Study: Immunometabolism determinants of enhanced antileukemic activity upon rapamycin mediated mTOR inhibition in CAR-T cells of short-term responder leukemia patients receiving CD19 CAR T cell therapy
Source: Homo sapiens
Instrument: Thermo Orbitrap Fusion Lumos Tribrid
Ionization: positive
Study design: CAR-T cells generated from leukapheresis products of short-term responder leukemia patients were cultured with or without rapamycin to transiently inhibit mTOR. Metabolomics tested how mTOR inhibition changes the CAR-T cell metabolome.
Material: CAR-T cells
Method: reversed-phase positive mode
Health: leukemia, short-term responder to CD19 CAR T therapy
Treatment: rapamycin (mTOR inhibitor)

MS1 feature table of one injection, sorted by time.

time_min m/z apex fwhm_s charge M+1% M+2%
14.81 267.1211 4.4e5 6 - - -
14.81 518.3330 4.4e5 3 - - -
14.81 628.1955 4.2e5 4 - - -
14.81 165.1274 4.2e5 9 - - -
14.81 511.2515 3.8e5 4 - - -
14.82 590.4265 8.3e5 6 - - -
14.82 519.2775 3.6e5 8 - - -
14.82 788.6721 3.3e5 6 - - -
14.83 429.2101 5.1e5 62 - - -
14.83 151.1481 4.5e5 7 - - -
14.83 549.4156 4.0e5 5 - - -
14.84 788.6084 1.6e6 74 - - -
14.84 546.4003 8.2e5 7 - - -
14.84 530.4051 5.4e5 7 - - -
14.84 237.1118 4.2e5 6 - - -
14.84 359.2063 3.7e5 8 - - -
14.85 539.1289 1.2e6 4 - - -
14.85 384.3473 1.2e6 10 - - -
14.85 356.3160 1.1e6 5 - - -
14.85 361.2717 6.9e5 5 - - -
14.85 453.2472 5.3e5 15 - - -
14.85 486.3792 5.3e5 11 - - -
14.85 776.2324 5.0e5 7 - - -
14.85 493.3510 4.6e5 26 - - -
14.85 283.1904 4.6e5 6 - - -
14.85 330.1608 4.4e5 9 - - -
14.85 318.2277 4.2e5 7 - - -
14.85 485.2362 4.1e5 15 - - -
14.85 474.3062 4.1e5 8 - - -
14.85 405.2987 3.4e5 4 - - -
14.86 430.3527 6.0e5 19 - - -
14.86 781.5567 4.7e5 5 - - -
14.86 499.2893 4.6e5 4 - - -
14.86 549.3765 4.0e5 5 - - -
14.86 229.1437 3.8e5 5 - - -
14.86 416.3524 3.7e5 3 - - -
14.87 368.3160 1.1e6 6 - - -
14.87 502.3740 8.9e5 9 - - -
14.87 393.2997 7.1e5 23 - - -
14.87 458.3476 7.0e5 12 - - -
